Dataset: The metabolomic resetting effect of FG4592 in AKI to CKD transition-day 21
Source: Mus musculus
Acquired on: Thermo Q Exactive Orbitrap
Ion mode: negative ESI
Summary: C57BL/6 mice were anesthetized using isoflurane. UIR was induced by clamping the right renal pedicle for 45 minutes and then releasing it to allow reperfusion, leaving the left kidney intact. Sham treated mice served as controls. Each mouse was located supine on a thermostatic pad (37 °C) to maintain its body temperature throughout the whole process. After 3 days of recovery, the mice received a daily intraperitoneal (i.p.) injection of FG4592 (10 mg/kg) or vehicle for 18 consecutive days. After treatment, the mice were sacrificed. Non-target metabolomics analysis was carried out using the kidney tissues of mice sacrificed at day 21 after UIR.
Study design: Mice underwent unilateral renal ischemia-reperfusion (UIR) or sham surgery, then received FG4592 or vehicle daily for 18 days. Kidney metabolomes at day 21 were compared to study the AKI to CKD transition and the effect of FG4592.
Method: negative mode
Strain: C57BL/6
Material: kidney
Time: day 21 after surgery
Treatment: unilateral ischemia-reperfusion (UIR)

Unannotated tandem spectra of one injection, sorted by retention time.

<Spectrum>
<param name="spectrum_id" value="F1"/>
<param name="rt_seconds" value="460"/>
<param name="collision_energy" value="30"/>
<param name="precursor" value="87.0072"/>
<peak_mz>59.012 80.926 87.007</peak_mz>
<int>90 25 999</int>
</Spectrum>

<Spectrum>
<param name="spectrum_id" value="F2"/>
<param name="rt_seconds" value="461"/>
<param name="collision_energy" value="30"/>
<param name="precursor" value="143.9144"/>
<peak_mz>74.023 83.049 99.044 99.924 100.075 100.924 101.059 102.055 127.039 143.914</peak_mz>
<int>25 22 21 999 41 85 29 25 21 159</int>
</Spectrum>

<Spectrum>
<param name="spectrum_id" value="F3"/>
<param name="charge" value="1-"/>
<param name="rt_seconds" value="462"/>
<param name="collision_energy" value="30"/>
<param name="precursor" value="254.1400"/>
<peak_mz>74.023 254.140</peak_mz>
<int>999 58</int>
</Spectrum>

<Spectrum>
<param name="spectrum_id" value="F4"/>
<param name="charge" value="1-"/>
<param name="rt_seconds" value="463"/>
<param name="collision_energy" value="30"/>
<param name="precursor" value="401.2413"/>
<peak_mz>61.987</peak_mz>
<int>999</int>
</Spectrum>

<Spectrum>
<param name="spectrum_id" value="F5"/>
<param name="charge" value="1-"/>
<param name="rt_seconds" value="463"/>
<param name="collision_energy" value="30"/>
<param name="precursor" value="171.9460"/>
<peak_mz>59.012 74.023 88.039 93.033 99.924 100.925 110.096 111.080 115.919 116.919 127.039 127.075 127.112 127.955 130.086 144.044 154.946 171.946</peak_mz>
<int>25 144 21 30 358 21 28 108 999 83 21 34 46 38 259 43 356 953</int>
</Spectrum>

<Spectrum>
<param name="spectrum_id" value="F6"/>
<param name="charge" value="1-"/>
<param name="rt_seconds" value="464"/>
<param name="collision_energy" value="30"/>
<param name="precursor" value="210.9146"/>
<peak_mz>124.039 153.054 165.076 167.061</peak_mz>
<int>614 999 370 274</int>
</Spectrum>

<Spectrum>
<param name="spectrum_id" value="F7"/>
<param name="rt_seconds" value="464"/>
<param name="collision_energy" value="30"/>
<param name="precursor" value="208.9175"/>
<peak_mz>59.012 80.873 158.199 163.060 181.071</peak_mz>
<int>999 714 881 966 826</int>
</Spectrum>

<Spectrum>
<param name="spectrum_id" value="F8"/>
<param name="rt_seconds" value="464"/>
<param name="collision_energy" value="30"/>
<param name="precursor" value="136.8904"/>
<peak_mz>65.997 92.049 93.033 93.044 94.028 99.924 108.044 109.003 136.891</peak_mz>
<int>16 52 732 120 67 35 36 159 999</int>
</Spectrum>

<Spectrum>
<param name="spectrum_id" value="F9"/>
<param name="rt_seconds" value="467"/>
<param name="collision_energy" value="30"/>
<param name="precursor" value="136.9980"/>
<peak_mz>65.997 92.049 93.033 93.044 94.028 94.036 99.924 108.044 109.003</peak_mz>
<int>42 58 999 200 98 23 46 54 191</int>
</Spectrum>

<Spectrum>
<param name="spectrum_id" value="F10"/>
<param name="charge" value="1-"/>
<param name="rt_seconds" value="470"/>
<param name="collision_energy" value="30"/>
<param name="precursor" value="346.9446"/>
<peak_mz>51.462 56.153 79.846 92.671 266.704 277.522</peak_mz>
<int>511 513 592 999 595 659</int>
</Spectrum>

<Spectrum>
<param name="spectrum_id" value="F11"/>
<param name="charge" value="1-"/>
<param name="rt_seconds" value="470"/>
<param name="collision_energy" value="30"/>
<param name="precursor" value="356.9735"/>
<peak_mz>76.975 186.113 200.822 232.290 351.196</peak_mz>
<int>413 999 418 492 451</int>
</Spectrum>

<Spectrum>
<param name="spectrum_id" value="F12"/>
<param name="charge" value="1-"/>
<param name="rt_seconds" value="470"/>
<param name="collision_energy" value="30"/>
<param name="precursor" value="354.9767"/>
<peak_mz>61.987 74.071 191.106 310.995</peak_mz>
<int>999 870 875 973</int>
</Spectrum>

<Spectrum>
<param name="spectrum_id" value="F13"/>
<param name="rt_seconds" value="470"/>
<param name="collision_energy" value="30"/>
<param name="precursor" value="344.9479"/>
<peak_mz>69.939 81.882 124.006</peak_mz>
<int>218 182 999</int>
</Spectrum>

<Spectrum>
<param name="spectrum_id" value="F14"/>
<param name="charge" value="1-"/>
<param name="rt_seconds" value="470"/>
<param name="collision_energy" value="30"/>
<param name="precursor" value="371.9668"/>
<peak_mz>61.987</peak_mz>
<int>999</int>
</Spectrum>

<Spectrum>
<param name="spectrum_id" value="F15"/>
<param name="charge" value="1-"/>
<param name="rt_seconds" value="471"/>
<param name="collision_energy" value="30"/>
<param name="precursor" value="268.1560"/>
<peak_mz>74.023 268.156</peak_mz>
<int>999 173</int>
</Spectrum>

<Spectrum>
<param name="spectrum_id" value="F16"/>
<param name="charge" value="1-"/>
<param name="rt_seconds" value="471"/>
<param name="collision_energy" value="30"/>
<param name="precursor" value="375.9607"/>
<peak_mz>61.987</peak_mz>
<int>999</int>
</Spectrum>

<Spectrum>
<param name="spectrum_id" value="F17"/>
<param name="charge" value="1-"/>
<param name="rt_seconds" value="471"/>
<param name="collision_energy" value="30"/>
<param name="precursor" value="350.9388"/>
<peak_mz>61.987 116.927 123.074 271.110 277.064 291.977 296.282</peak_mz>
<int>999 162 111 487 124 142 131</int>
</Spectrum>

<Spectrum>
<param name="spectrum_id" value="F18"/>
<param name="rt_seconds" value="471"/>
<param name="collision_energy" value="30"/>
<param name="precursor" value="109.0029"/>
<peak_mz>63.093 66.033 109.003</peak_mz>
<int>42 999 752</int>
</Spectrum>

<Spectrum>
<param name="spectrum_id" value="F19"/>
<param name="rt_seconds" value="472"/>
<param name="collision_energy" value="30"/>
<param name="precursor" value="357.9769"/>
<peak_mz>51.001 62.979 73.075 114.953 174.955 186.113 277.125 330.035</peak_mz>
<int>470 507 461 554 607 999 665 638</int>
</Spectrum>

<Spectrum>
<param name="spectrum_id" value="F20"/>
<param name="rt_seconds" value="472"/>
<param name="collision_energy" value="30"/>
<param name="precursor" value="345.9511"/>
<peak_mz>50.048 54.084 78.957 105.104 124.006 248.204</peak_mz>
<int>156 178 157 163 999 173</int>
</Spectrum>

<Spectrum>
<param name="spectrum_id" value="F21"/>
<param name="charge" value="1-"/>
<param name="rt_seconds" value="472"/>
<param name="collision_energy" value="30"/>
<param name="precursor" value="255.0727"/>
<peak_mz>63.995 80.879 80.963 217.882 219.845 237.871</peak_mz>
<int>220 236 219 260 999 488</int>
</Spectrum>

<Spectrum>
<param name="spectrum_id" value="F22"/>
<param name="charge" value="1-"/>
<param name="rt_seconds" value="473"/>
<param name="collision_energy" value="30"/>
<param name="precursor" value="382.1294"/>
<peak_mz>61.987</peak_mz>
<int>999</int>
</Spectrum>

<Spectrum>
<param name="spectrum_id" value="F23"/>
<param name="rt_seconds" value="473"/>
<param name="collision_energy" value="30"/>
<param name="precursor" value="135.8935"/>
<peak_mz>65.013 65.997 80.963 92.024 92.049 93.027 93.033 93.044 99.924 108.044 109.003 135.893</peak_mz>
<int>31 22 24 999 113 82 452 64 92 82 114 575</int>
</Spectrum>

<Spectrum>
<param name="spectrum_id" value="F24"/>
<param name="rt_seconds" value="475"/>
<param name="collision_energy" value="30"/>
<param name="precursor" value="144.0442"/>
<peak_mz>57.033 74.023 83.049 99.924 100.075 100.924 101.059 115.919 127.039 144.044</peak_mz>
<int>32 42 36 999 41 114 49 48 32 304</int>
</Spectrum>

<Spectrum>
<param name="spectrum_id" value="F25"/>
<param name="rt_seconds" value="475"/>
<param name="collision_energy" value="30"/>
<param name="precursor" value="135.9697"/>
<peak_mz>65.013 65.997 80.963 92.024 92.049 93.033 93.044 99.925 108.044 109.003 135.970</peak_mz>
<int>24 27 75 999 101 867 158 101 120 179 685</int>
</Spectrum>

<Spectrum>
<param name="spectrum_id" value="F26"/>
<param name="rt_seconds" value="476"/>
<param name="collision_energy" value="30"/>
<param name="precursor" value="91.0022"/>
<peak_mz>72.890</peak_mz>
<int>999</int>
</Spectrum>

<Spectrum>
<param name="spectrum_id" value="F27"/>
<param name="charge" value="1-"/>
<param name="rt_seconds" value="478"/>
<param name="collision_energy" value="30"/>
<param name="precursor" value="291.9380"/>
<peak_mz>55.903 89.022 89.921 96.044 116.905 146.026 174.022 213.059 255.881</peak_mz>
<int>52 58 58 999 92 58 120 228 114</int>
</Spectrum>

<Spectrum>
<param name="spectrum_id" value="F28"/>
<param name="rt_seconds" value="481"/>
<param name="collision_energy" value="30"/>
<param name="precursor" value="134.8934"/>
<peak_mz>65.013 92.024 99.925 107.035 134.893</peak_mz>
<int>11 457 24 23 999</int>
</Spectrum>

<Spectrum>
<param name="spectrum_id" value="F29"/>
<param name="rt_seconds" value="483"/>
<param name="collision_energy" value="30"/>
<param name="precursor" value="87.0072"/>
<peak_mz>59.012 59.984 76.036 87.007</peak_mz>
<int>102 26 23 999</int>
</Spectrum>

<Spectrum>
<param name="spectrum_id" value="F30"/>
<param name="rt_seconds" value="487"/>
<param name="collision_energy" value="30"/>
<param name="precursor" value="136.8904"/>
<peak_mz>65.997 80.963 92.049 93.033 93.044 94.028 99.924 108.044 109.003 136.891</peak_mz>
<int>29 13 45 634 131 43 13 25 132 999</int>
</Spectrum>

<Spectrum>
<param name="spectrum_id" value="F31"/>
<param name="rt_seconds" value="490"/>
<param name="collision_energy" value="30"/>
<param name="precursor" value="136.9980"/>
<peak_mz>65.997 92.049 93.033 93.044 94.028 94.036 95.024 99.924 109.003</peak_mz>
<int>24 54 999 187 98 48 23 25 223</int>
</Spectrum>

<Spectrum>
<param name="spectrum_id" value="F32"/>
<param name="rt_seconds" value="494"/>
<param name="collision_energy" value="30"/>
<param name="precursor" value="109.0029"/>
<peak_mz>51.930 64.005 65.997 66.033 67.028 68.904 70.100 109.003</peak_mz>
<int>45 70 71 901 60 55 43 999</int>
</Spectrum>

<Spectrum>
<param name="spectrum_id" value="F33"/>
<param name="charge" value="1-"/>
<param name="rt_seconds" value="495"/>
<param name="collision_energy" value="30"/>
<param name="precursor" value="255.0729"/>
<peak_mz>70.964 74.023 85.867 123.048 237.869</peak_mz>
<int>263 515 272 290 999</int>
</Spectrum>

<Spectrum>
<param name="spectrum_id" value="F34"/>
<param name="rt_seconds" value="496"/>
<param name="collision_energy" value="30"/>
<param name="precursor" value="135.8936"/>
<peak_mz>80.963 92.024 92.049 93.027 93.033 93.044 99.924 108.044 109.003 135.894</peak_mz>
<int>20 999 71 93 341 82 70 82 123 470</int>
</Spectrum>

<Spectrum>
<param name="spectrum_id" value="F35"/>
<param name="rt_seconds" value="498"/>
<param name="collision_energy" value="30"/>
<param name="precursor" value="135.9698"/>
<peak_mz>65.013 65.997 80.963 92.024 92.049 93.033 93.044 94.028 99.924 108.044 109.003 135.970</peak_mz>
<int>70 23 41 999 140 946 126 28 84 101 234 766</int>
</Spectrum>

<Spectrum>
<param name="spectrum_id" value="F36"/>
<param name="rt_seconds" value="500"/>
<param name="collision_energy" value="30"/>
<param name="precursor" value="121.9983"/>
<peak_mz>61.987 65.997 66.033 94.028 95.012 95.032 121.998</peak_mz>
<int>64 45 64 999 138 23 21</int>
</Spectrum>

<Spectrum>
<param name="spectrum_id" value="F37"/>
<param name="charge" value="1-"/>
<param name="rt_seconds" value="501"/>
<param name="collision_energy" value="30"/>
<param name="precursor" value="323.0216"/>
<peak_mz>57.200 100.884 107.792 132.639 135.323 154.946 179.904</peak_mz>
<int>388 360 465 406 437 999 450</int>
</Spectrum>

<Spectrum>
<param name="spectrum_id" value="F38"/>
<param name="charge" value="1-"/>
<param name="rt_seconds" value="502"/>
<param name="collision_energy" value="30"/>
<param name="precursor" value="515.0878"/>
<peak_mz>60.036 61.987 88.995 179.135 209.950 273.078 274.081 435.131 435.177 436.132 515.087</peak_mz>
<int>20 38 24 26 28 902 52 999 24 103 206</int>
</Spectrum>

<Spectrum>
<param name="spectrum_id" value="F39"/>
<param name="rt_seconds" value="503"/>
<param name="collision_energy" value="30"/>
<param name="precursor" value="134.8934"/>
<peak_mz>92.024 92.049 93.033 99.924 107.035 134.894</peak_mz>
<int>380 10 9 16 13 999</int>
</Spectrum>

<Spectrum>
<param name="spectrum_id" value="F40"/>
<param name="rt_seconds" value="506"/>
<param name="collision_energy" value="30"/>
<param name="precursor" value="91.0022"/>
<peak_mz>76.940</peak_mz>
<int>999</int>
</Spectrum>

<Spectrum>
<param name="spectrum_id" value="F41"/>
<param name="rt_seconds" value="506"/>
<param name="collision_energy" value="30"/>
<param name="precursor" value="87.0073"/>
<peak_mz>59.012 87.007</peak_mz>
<int>52 999</int>
</Spectrum>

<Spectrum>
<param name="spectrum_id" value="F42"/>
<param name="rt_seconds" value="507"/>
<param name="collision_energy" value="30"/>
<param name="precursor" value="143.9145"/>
<peak_mz>57.033 74.023 83.049 99.924 100.075 100.924 101.059 102.054 115.919 127.039 143.915</peak_mz>
<int>35 44 29 999 54 66 38 30 45 22 163</int>
</Spectrum>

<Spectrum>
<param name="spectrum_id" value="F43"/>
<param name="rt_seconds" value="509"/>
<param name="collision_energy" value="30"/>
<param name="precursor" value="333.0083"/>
<peak_mz>154.946 172.957 253.051 254.054 287.045</peak_mz>
<int>386 55 999 111 46</int>
</Spectrum>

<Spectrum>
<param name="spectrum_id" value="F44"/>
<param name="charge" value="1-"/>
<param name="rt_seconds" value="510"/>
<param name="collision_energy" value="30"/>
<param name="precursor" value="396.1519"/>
<peak_mz>61.987 92.673</peak_mz>
<int>999 36</int>
</Spectrum>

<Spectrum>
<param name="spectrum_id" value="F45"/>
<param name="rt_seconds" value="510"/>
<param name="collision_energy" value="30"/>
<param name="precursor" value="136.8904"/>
<peak_mz>65.997 92.049 93.033 93.044 94.028 99.924 108.044 109.003 136.891</peak_mz>
<int>23 25 499 95 39 21 27 146 999</int>
</Spectrum>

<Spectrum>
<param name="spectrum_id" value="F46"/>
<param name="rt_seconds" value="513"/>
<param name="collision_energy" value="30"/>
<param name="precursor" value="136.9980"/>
<peak_mz>65.997 92.049 93.033 93.044 94.028 94.036 99.924 109.003</peak_mz>
<int>33 22 999 177 90 31 41 267</int>
</Spectrum>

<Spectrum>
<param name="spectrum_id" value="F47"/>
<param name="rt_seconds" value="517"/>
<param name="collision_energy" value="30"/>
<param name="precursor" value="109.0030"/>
<peak_mz>55.931 59.963 64.005 65.997 66.033 109.003</peak_mz>
<int>52 60 90 73 833 999</int>
</Spectrum>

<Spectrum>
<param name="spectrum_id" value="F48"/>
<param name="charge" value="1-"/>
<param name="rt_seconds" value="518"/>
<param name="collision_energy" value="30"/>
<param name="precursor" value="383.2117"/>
<peak_mz>61.987 94.979 383.212</peak_mz>
<int>26 20 999</int>
</Spectrum>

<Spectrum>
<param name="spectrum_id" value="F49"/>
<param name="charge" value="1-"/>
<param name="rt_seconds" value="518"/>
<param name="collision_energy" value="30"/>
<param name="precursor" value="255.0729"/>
<peak_mz>59.910 74.023 168.802 237.871</peak_mz>
<int>514 999 780 967</int>
</Spectrum>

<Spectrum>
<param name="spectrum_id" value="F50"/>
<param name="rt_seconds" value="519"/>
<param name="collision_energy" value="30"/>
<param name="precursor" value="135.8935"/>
<peak_mz>65.013 65.997 80.964 92.024 92.049 93.027 93.033 93.044 99.924 105.959 108.044 109.003 135.894</peak_mz>
<int>22 22 64 999 94 110 502 86 97 27 80 152 654</int>
</Spectrum>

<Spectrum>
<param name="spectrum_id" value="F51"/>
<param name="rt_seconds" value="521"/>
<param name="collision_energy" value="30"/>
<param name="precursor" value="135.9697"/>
<peak_mz>65.013 65.997 80.963 92.024 92.049 93.033 93.044 99.925 108.044 109.003 135.970</peak_mz>
<int>27 26 79 999 125 970 207 98 98 280 962</int>
</Spectrum>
